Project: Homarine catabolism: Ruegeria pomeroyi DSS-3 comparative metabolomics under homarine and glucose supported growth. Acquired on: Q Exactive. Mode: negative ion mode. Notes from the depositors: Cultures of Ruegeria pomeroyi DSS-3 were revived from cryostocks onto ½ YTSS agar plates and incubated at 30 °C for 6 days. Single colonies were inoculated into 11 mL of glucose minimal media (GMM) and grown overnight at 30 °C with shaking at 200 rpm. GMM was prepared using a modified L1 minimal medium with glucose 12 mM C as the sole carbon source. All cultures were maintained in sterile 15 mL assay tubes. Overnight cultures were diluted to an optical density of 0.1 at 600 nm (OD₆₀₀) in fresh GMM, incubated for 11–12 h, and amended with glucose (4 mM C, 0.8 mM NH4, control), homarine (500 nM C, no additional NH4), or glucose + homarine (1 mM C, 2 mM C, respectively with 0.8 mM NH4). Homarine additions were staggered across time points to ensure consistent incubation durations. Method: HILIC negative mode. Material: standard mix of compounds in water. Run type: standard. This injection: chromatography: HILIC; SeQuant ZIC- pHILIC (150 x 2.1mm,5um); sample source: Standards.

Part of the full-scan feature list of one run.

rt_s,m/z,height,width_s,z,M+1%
643,107.035,2.1e6,4,-,-
643,109.040,1.6e6,6,-,-
643,132.056,1.4e6,6,-,-
643,145.051,9.8e5,4,1,7
643,91.029,9.6e5,6,-,-
643,81.045,7.5e5,29,-,-
643,120.056,5.9e5,6,-,-
643,65.013,5.8e5,5,-,-
643,163.062,5.7e5,4,-,-
643,148.051,5.6e5,5,-,-
643,92.024,5.3e5,5,-,-
643,171.067,5.1e5,4,-,-
643,136.051,5.1e5,6,-,-
643,105.045,5.1e5,4,-,-
643,121.051,5.0e5,4,-,-
643,131.035,4.9e5,4,-,-
643,134.035,4.6e5,6,-,-
643,122.035,4.5e5,4,-,-
643,157.051,4.3e5,4,-,-
643,82.040,4.3e5,5,-,-
643,150.066,4.2e5,5,-,-
643,118.040,4.2e5,4,-,-
643,130.040,4.1e5,4,-,-
643,123.055,4.0e5,6,-,-
643,159.067,4.0e5,4,-,-
643,133.051,3.7e5,4,-,-
646,74.993,4.5e5,26,-,-
648,61.995,3.3e6,4,-,-
648,80.964,4.3e5,5,-,-
649,61.995,3.7e6,4,-,-
653,76.969,6.8e5,131,-,-
657,61.987,1.4e6,19,-,-
659,62.996,3.3e6,13,-,-
659,75.008,6.8e5,12,-,-
660,154.017,7.0e6,17,1,3
667,107.035,1.5e6,9,-,-
672,125.017,5.2e5,5,-,-
673,61.987,1.3e6,31,-,-
674,118.050,4.0e5,20,-,-
676,346.056,1.3e6,25,1,11
676,95.979,3.8e5,288,-,-
678,662.102,1.5e6,22,1,25
678,125.017,7.8e5,8,1,5
680,188.056,9.5e6,21,1,8
681,128.034,4.8e5,21,-,-
682,75.008,7.0e5,46,-,-
683,61.995,4.4e6,40,-,-
683,62.996,3.7e6,29,-,-
683,146.045,1.3e6,21,-,-
685,152.001,7.2e5,22,-,-
688,74.993,6.3e5,47,-,-
691,61.995,3.6e6,3,-,-
698,61.995,3.7e6,6,-,-
700,107.035,1.2e6,9,1,5
700,81.045,6.4e5,41,-,-
700,145.051,5.2e5,6,-,-
703,61.987,1.3e6,10,-,-
703,80.964,8.1e5,11,-,-
704,225.099,2.3e6,23,1,12
705,61.995,4.6e6,78,-,-
705,62.996,3.7e6,17,-,-
705,74.993,7.4e5,17,-,-
706,172.957,1.4e6,82,-,-
707,109.040,7.3e5,14,-,-
709,80.964,5.6e5,10,-,-
710,138.022,1.7e6,10,-,-
712,154.946,5.1e5,67,-,-
714,75.008,5.7e5,6,-,-
717,156.029,1.7e6,19,1,7
717,81.045,5.5e5,15,-,-
718,160.061,9.8e5,19,-,-
718,174.040,8.3e5,19,1,8
721,138.022,2.4e6,17,-,-
722,80.964,4.3e5,9,-,-
722,112.039,4.1e5,19,-,-
723,74.993,7.4e5,13,-,-
725,129.018,2.7e6,20,1,7
726,85.028,1.1e6,20,-,-
727,75.008,5.6e5,68,-,-
728,90.970,4.2e5,77,-,-
732,171.006,9.6e5,18,1,4
732,109.040,7.7e5,25,-,-
732,81.045,6.2e5,19,-,-
732,65.013,4.0e5,10,-,-
732,92.024,3.7e5,10,-,-
742,302.533,4.9e5,16,-,-
743,606.074,1.5e6,15,1,21
749,167.996,1.3e6,20,-,-
752,80.964,5.4e5,22,-,-
763,341.109,2.7e6,12,1,13
764,80.964,4.5e5,16,-,-
768,133.013,1.2e6,29,-,-
769,61.987,8.9e5,7,-,-
770,229.012,7.4e5,16,-,-
773,243.018,1.5e6,35,1,8
773,259.022,1.2e6,15,1,8
779,61.995,3.3e6,5,-,-
784,90.970,4.9e5,54,-,-
787,83.024,7.2e5,16,-,-
790,90.970,4.7e5,6,-,-
